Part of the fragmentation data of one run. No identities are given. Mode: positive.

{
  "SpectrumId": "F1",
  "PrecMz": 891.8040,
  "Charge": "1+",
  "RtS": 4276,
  "mzs": [313.2520, 283.2632, 591.5297, 691.3698, 644.8223, 625.0238, 532.5037, 509.5965, 651.6212, 659.8405],
  "intensities": [999, 471, 438, 354, 294, 285, 283, 278, 275, 267]
}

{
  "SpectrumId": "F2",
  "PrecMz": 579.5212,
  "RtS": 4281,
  "mzs": [266.2855, 265.3008, 239.2810, 240.2586, 322.3349, 248.2780, 247.2699, 504.6035, 314.3276, 313.3120],
  "intensities": [999, 998, 542, 363, 218, 216, 208, 205, 192, 178]
}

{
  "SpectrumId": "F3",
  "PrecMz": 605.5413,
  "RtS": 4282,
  "mzs": [265.2265, 266.2160, 530.5506, 321.2791, 247.2057, 322.2606, 248.1974, 340.2998, 267.2018, 339.2904],
  "intensities": [999, 772, 232, 217, 217, 191, 169, 155, 132, 123]
}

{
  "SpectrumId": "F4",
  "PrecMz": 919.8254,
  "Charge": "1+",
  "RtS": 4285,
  "mzs": [807.6747, 863.7353, 577.5386, 697.2276, 663.5178, 298.3709, 216.2581, 499.3379, 315.0737, 227.0922],
  "intensities": [999, 793, 134, 132, 122, 111, 108, 107, 107, 101]
}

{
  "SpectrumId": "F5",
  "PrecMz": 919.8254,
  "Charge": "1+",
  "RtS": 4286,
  "mzs": [863.7291, 577.5688, 901.9099, 603.4866, 859.8550, 900.9133, 861.1295, 663.5887, 635.4833, 637.6364],
  "intensities": [999, 537, 389, 272, 244, 230, 185, 152, 145, 145]
}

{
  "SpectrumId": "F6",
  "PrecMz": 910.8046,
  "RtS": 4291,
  "mzs": [564.6650, 893.9125, 565.6392, 627.6243, 626.6153, 563.6404, 653.6644, 625.6038, 652.6627, 628.6459],
  "intensities": [999, 869, 816, 542, 400, 348, 276, 193, 176, 139]
}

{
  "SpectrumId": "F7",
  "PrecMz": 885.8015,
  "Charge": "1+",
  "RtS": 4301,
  "mzs": [868.8123, 538.5659, 537.5989, 612.5862, 868.1262, 611.5529, 626.5609, 601.5720, 629.5661, 628.5633],
  "intensities": [999, 436, 284, 251, 167, 103, 85, 74, 52, 43]
}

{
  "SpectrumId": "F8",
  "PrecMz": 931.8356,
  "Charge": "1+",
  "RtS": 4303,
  "mzs": [914.8795, 630.6261, 629.6341, 631.6400, 632.6183, 607.6216, 914.0690, 606.6347, 628.6072, 657.6635],
  "intensities": [999, 316, 269, 215, 197, 175, 150, 145, 126, 123]
}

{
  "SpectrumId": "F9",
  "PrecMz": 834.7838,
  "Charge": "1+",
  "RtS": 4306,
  "mzs": [184.0727, 185.0766, 186.0773, 426.3327, 181.0125, 250.9607, 651.6203, 351.3238, 194.2287, 118.0681],
  "intensities": [999, 150, 52, 43, 36, 36, 36, 36, 35, 34]
}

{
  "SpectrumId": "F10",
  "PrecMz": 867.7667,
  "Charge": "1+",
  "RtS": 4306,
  "mzs": [537.5767, 611.5898, 313.2551, 625.5449, 627.5712, 593.6090, 594.6017, 849.7997, 567.5750, 566.5732],
  "intensities": [999, 538, 194, 183, 166, 118, 89, 86, 79, 78]
}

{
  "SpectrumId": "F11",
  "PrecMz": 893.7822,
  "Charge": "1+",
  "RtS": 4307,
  "mzs": [563.5944, 611.5863, 651.5879, 593.6210, 592.6175, 313.2669, 653.6044, 594.6091, 875.8167, 591.5968],
  "intensities": [999, 498, 246, 196, 173, 172, 151, 132, 102, 92]
}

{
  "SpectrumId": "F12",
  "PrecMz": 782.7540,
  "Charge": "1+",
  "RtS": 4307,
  "mzs": [184.0727, 146.9813, 577.5173, 599.4997, 537.4852, 523.4662, 723.4867, 95.0850, 509.4521, 123.1168],
  "intensities": [999, 349, 202, 198, 90, 78, 58, 50, 49, 40]
}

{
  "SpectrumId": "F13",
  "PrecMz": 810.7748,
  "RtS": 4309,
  "mzs": [537.5294, 565.5733, 793.7693, 536.5428, 551.5411, 564.5914, 792.9523, 538.4961, 510.5206, 511.5568],
  "intensities": [999, 554, 511, 480, 331, 325, 219, 176, 167, 166]
}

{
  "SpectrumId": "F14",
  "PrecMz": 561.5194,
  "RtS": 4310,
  "mzs": [307.2696, 289.2300, 543.5640, 135.0121, 149.0433, 219.2427, 191.1000, 121.0032, 163.0903, 295.2394],
  "intensities": [999, 559, 515, 202, 171, 162, 151, 135, 133, 120]
}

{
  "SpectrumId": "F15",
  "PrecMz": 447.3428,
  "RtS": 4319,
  "mzs": [289.1604, 141.0768, 307.1988, 85.0583, 99.0367, 148.9605, 429.4248, 431.1937, 286.9621, 167.0573],
  "intensities": [999, 974, 423, 295, 222, 87, 67, 29, 24, 22]
}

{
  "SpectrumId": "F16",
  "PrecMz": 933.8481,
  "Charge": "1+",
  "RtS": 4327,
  "mzs": [633.6791, 634.6717, 605.6550, 916.9163, 632.6769, 606.6483, 604.6504, 631.6969, 649.5931, 603.6486],
  "intensities": [999, 812, 641, 627, 620, 440, 346, 202, 169, 125]
}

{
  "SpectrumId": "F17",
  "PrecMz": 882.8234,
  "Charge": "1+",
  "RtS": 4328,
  "mzs": [599.6223, 627.6633, 601.6304, 580.6597, 581.6675, 579.6652, 608.6883, 582.6732, 607.6965, 609.6837],
  "intensities": [999, 819, 693, 451, 412, 379, 312, 273, 186, 182]
}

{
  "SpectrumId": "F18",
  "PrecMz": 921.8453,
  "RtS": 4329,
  "mzs": [592.6611, 593.7225, 639.6750, 903.9172, 621.6498, 622.6655, 865.9307, 591.6844, 620.6978, 904.9089],
  "intensities": [999, 903, 622, 507, 484, 381, 364, 351, 320, 312]
}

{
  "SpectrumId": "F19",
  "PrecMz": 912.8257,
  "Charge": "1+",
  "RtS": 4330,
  "mzs": [629.5320, 628.5311, 607.5580, 627.5244, 605.5373, 606.5540, 608.5699, 626.5159, 630.5331, 604.5377],
  "intensities": [999, 958, 949, 879, 701, 608, 477, 437, 437, 373]
}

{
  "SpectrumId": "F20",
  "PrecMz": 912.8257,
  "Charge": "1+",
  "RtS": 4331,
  "mzs": [895.8163, 566.6174, 567.6216, 563.6100, 613.6304, 565.6397, 627.5943, 655.6465, 629.6750, 628.5989],
  "intensities": [999, 418, 363, 358, 154, 150, 141, 119, 102, 88]
}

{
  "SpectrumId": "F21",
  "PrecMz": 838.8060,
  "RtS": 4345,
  "mzs": [565.5771, 564.5764, 821.7750, 551.5257, 538.5843, 820.7272, 537.6202, 539.5471, 563.6039, 579.6938],
  "intensities": [999, 532, 489, 291, 192, 185, 148, 113, 96, 95]
}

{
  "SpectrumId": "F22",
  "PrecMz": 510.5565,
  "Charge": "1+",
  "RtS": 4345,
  "mzs": [357.3910, 356.3873, 452.9732, 350.8697, 339.3797, 275.9710, 368.8781],
  "intensities": [999, 497, 180, 51, 45, 41, 27]
}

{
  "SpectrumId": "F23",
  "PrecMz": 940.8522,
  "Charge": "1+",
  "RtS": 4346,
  "mzs": [923.9031, 592.6294, 593.6219, 923.2565, 641.6356, 591.6495, 640.6277, 655.6113, 639.6260, 653.6019],
  "intensities": [999, 376, 300, 191, 121, 118, 94, 73, 47, 44]
}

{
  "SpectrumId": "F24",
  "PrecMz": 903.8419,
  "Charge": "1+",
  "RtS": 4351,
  "mzs": [604.6064, 603.6060, 886.9229, 885.7523, 602.7452, 630.6655, 601.6603, 709.9922, 629.7300, 605.5956],
  "intensities": [999, 509, 297, 128, 83, 63, 45, 43, 34, 33]
}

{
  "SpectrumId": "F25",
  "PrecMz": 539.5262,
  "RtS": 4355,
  "mzs": [301.3169, 300.3203, 338.3844, 339.3817, 282.3323],
  "intensities": [999, 876, 108, 60, 31]
}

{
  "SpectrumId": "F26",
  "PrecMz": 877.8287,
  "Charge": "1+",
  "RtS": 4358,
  "mzs": [578.6260, 577.6436, 604.6349, 603.6471, 860.9186, 576.7065, 606.6320, 859.8667, 580.6719, 605.6693],
  "intensities": [999, 484, 480, 198, 192, 59, 58, 52, 29, 29]
}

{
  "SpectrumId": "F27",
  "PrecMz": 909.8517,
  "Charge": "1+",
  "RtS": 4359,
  "mzs": [607.6563, 608.6395, 606.6632, 609.6270, 610.6311, 579.6214, 635.6702, 636.6709, 580.6135, 581.6066],
  "intensities": [999, 975, 569, 387, 310, 303, 265, 210, 184, 158]
}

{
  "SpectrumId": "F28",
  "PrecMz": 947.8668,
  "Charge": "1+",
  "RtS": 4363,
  "mzs": [619.6257, 648.6544, 660.6512, 620.6400, 592.6467, 930.9274, 929.9811, 647.6769, 591.5627, 659.6738],
  "intensities": [999, 593, 504, 460, 458, 399, 386, 342, 332, 276]
}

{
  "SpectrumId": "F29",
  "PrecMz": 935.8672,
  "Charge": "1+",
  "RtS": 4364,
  "mzs": [635.6315, 634.6363, 636.6370, 633.6469, 605.6087, 606.5947, 607.6046, 918.8912, 608.6039, 579.5786],
  "intensities": [999, 891, 754, 647, 549, 547, 509, 437, 345, 280]
}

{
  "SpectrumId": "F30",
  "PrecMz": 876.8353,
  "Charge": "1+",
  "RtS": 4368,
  "mzs": [577.6183, 603.6495, 859.8878, 575.6238, 605.6375, 591.6307, 859.2452, 563.7029, 579.6443, 549.5643],
  "intensities": [999, 478, 152, 64, 61, 33, 28, 28, 24, 23]
}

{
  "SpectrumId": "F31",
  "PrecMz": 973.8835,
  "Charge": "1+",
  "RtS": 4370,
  "mzs": [674.6738, 956.8920, 673.6510, 973.8866, 604.5852, 645.6327, 660.6478, 618.6030, 646.6109, 603.5527],
  "intensities": [999, 517, 409, 390, 301, 274, 245, 210, 207, 198]
}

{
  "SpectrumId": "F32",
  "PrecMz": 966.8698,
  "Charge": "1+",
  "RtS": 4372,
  "mzs": [949.9238, 621.6716, 620.6831, 619.6964, 949.2965, 617.6342, 667.6561, 591.5956, 693.6760, 639.6493],
  "intensities": [999, 518, 518, 365, 107, 100, 97, 66, 60, 60]
}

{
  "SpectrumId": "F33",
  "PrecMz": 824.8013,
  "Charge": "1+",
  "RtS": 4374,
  "mzs": [551.4998, 184.0725, 175.1115, 579.5308, 523.4715, 765.5690, 537.4915, 239.2351, 95.0848, 612.1019],
  "intensities": [999, 991, 191, 182, 149, 98, 86, 83, 78, 62]
}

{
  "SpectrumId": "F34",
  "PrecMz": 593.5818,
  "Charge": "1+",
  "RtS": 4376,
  "mzs": [575.5001, 281.2659, 576.6279, 291.3361, 337.3758, 169.1262, 535.4835, 197.1554, 325.3978, 533.4823],
  "intensities": [999, 443, 388, 314, 307, 290, 274, 263, 256, 255]
}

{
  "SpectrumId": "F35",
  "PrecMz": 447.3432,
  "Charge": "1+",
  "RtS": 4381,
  "mzs": [289.1356, 141.0709, 307.2043, 85.0971, 99.0553, 148.9891, 429.4479, 287.6877],
  "intensities": [999, 858, 380, 253, 215, 93, 73, 27]
}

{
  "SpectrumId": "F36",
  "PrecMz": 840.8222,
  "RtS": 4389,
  "mzs": [822.8877, 823.8990, 567.6662, 566.7196, 782.7846, 781.7693, 563.6708, 797.5703, 655.7570, 793.7322],
  "intensities": [999, 386, 352, 280, 164, 143, 112, 102, 100, 89]
}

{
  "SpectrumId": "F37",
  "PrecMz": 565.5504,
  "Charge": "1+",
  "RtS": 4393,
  "mzs": [309.2558, 291.2628, 253.1726, 297.2256, 169.1474, 281.2578, 155.1297, 239.2018, 141.0284, 127.1391],
  "intensities": [999, 563, 476, 456, 422, 395, 364, 310, 270, 246]
}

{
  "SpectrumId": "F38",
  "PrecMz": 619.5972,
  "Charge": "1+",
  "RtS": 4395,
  "mzs": [601.4340, 363.4291],
  "intensities": [999, 733]
}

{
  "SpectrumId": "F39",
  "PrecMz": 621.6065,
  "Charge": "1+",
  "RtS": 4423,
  "mzs": [364.3655, 363.3548, 346.3658, 392.4192, 365.3573, 603.5211, 337.3671, 281.3073, 347.4241, 338.3398],
  "intensities": [999, 599, 578, 516, 482, 462, 365, 329, 306, 300]
}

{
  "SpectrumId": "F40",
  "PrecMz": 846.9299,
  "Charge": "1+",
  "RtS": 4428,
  "mzs": [846.9335, 590.6586, 534.5959, 828.9261, 591.6617, 829.9288, 535.5995, 594.6529, 562.6276, 830.9322],
  "intensities": [999, 80, 47, 39, 34, 23, 16, 7, 6, 5]
}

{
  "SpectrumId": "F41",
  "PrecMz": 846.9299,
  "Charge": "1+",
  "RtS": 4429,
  "mzs": [829.0966, 590.9761, 534.7904, 830.1414],
  "intensities": [999, 475, 231, 85]
}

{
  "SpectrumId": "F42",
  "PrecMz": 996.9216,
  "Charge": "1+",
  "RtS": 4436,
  "mzs": [745.5096, 873.3155, 767.1493, 521.1706, 763.8535, 622.3569, 683.7264, 647.5525, 586.2400, 437.3607],
  "intensities": [999, 689, 645, 632, 629, 602, 597, 589, 583, 577]
}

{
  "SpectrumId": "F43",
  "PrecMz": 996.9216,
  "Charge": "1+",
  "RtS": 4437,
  "mzs": [979.9127, 979.0937, 647.6567, 650.7009, 911.9322, 651.7812, 939.0078, 723.7410, 649.7197, 937.0984],
  "intensities": [999, 613, 496, 335, 327, 299, 231, 229, 137, 109]
}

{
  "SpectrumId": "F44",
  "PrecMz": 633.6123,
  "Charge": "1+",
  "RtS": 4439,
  "mzs": [377.3918, 615.6191, 359.4250, 573.5390, 616.5383, 265.2586, 211.1675, 321.3949, 363.4030, 559.4582],
  "intensities": [999, 829, 456, 196, 179, 165, 121, 119, 111, 108]
}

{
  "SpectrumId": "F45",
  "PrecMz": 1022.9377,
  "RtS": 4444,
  "mzs": [1006.1147, 675.7394, 1005.1202, 723.8393, 721.8110, 673.7970, 653.7301, 655.7480, 677.8739, 738.8750],
  "intensities": [999, 753, 335, 100, 95, 58, 54, 52, 49, 49]
}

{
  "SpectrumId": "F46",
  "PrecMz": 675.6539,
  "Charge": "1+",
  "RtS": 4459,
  "mzs": [307.2012, 657.5380, 391.4553, 373.3901, 393.4167, 392.4309, 658.6230, 374.3444, 375.4142, 615.3821],
  "intensities": [999, 866, 506, 258, 257, 252, 237, 212, 201, 172]
}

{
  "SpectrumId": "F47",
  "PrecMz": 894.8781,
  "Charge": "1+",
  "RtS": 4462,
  "mzs": [184.0728, 137.1322, 146.9813, 95.0851, 731.0814, 627.5324, 634.3585, 148.9108, 525.9233, 212.1067],
  "intensities": [999, 813, 735, 558, 431, 412, 410, 395, 385, 370]
}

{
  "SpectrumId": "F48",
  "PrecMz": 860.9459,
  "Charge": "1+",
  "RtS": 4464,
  "mzs": [184.0726, 860.9553, 185.0764, 186.0773, 124.9995, 370.3692],
  "intensities": [999, 263, 204, 71, 28, 22]
}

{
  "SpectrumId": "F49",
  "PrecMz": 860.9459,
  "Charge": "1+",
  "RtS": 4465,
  "mzs": [843.9512, 843.1666, 183.9585, 842.1609, 800.6438, 563.6618, 183.1559, 370.4479, 824.7598, 575.6282],
  "intensities": [999, 436, 128, 59, 49, 45, 44, 41, 30, 29]
}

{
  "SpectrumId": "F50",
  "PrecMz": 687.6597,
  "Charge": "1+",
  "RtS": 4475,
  "mzs": [669.6354, 670.6257, 405.4015, 349.3019, 627.7478, 378.4247, 671.5178, 373.4313, 391.4391, 432.1035],
  "intensities": [999, 545, 383, 250, 188, 169, 148, 136, 127, 127]
}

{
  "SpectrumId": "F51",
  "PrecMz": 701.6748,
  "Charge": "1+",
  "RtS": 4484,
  "mzs": [391.4722, 419.4727, 373.4285, 401.4831, 683.6425, 684.6238, 247.2347, 641.7055, 233.2052, 307.3143],
  "intensities": [999, 948, 546, 508, 373, 107, 104, 97, 96, 79]
}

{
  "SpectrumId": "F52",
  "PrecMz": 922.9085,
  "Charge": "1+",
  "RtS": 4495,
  "mzs": [146.9804, 184.0726, 123.1170, 592.5680, 109.1008, 152.8704, 674.8673, 145.8578, 214.8763, 133.1397],
  "intensities": [999, 963, 813, 656, 639, 558, 553, 501, 485, 473]
}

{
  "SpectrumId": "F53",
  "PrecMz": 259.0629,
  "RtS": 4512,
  "mzs": [241.1790, 242.0818, 217.0418, 199.1281, 240.0530, 201.0727, 216.0966, 156.9722, 175.1792, 203.2397],
  "intensities": [999, 841, 827, 404, 332, 206, 162, 151, 148, 138]
}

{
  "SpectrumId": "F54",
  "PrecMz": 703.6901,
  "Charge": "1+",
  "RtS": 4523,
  "mzs": [183.9586, 685.6249, 364.2860, 365.3359, 686.6642, 391.4150, 401.4901, 335.3231, 643.5183, 340.2964],
  "intensities": [999, 820, 530, 500, 288, 234, 197, 195, 195, 135]
}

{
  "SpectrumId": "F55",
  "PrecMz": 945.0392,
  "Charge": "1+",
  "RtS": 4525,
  "mzs": [928.0421, 927.0070, 782.5903, 885.5439, 884.6581, 909.1242, 783.6721, 183.0737, 673.7875, 887.0612],
  "intensities": [999, 453, 100, 73, 67, 63, 52, 38, 37, 35]
}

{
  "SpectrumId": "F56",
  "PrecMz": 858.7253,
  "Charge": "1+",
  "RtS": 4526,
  "mzs": [183.9518, 840.7985, 841.7004, 602.1871, 798.7258, 840.0630, 504.4603, 675.7104, 828.8873, 799.5417],
  "intensities": [999, 181, 77, 45, 45, 43, 36, 31, 31, 30]
}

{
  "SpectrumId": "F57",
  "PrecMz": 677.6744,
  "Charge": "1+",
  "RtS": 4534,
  "mzs": [659.5908, 660.5792, 661.5549, 617.4393, 589.6524, 325.2574, 621.5656, 641.6498, 619.5527, 618.5543],
  "intensities": [999, 516, 322, 241, 180, 163, 162, 132, 113, 111]
}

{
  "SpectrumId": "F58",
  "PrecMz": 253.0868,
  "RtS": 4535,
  "mzs": [210.9841, 235.1547, 192.9581, 195.0052, 196.1507, 236.1569, 58.9757, 217.1548, 138.0522, 168.8760],
  "intensities": [999, 816, 568, 357, 272, 176, 142, 132, 116, 105]
}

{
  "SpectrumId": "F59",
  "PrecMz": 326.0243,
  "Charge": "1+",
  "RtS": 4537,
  "mzs": [266.0613, 308.2794, 307.3270, 267.0621, 309.2711, 265.3168, 284.1969, 268.2799, 290.1982, 283.2746],
  "intensities": [999, 634, 455, 416, 173, 156, 112, 102, 102, 86]
}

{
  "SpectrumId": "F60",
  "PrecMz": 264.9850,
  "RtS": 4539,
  "mzs": [222.9759, 264.9855, 223.9774, 221.9919, 247.2414, 224.9783, 247.9709, 251.9823, 241.9873, 109.1008],
  "intensities": [999, 692, 364, 202, 82, 80, 68, 46, 38, 27]
}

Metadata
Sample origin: Homo sapiens
Mass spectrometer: LTQ Orbitrap Velos
Study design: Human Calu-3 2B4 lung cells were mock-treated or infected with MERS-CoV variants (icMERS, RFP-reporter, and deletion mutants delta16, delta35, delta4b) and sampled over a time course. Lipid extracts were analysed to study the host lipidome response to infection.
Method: lipidomics, positive mode
Time: 7 hours
Material: Calu-3 2B4 cells
Treatment: mock infection
Data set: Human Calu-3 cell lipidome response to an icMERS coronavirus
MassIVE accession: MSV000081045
